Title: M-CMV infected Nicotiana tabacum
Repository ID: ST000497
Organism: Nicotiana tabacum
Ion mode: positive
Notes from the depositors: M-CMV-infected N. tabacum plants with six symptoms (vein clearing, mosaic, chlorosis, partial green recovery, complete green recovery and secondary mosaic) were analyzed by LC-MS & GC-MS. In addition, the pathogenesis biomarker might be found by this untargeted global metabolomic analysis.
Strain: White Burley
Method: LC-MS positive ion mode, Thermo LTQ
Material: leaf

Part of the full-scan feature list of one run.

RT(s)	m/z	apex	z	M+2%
372	639.6	1.7e4	-	-
372	795.6	1.5e4	-	-
372	844.3	1.5e4	-	-
372	945.9	1.4e4	-	-
372	949.4	1.3e4	-	-
372	798.4	6.3e4	-	-
372	874.7	5.4e4	-	-
372	822.7	3.5e4	-	-
372	820.7	2.6e4	-	-
372	918.4	2.4e4	-	-
372	922.0	1.8e4	-	-
373	784.4	2.4e4	1	-
373	819.7	1.7e4	-	-
373	651.9	1.5e4	-	-
373	808.0	1.5e4	-	-
373	192.2	3.2e4	-	-
373	846.5	3.1e4	-	-
373	809.8	2.4e4	-	-
373	599.7	2.3e4	-	-
373	600.6	1.7e4	-	-
373	833.6	1.4e4	-	-
373	970.9	1.3e4	-	-
374	626.3	5.4e4	1	-
374	855.4	1.8e4	-	-
374	431.5	1.8e4	-	-
374	838.7	1.6e4	-	-
374	462.3	1.5e4	-	-
374	827.7	1.4e4	-	-
374	594.4	5.1e4	1	21
374	840.4	4.5e4	1	-
374	628.5	3.4e4	-	-
374	747.8	2.6e4	1	-
374	741.7	2.5e4	-	-
374	845.6	2.5e4	-	-
374	877.9	2.4e4	-	-
374	789.7	2.3e4	-	-
374	740.7	2.3e4	-	-
374	914.7	1.4e4	-	-
374	742.4	5.7e4	1	22
374	887.7	3.5e4	-	-
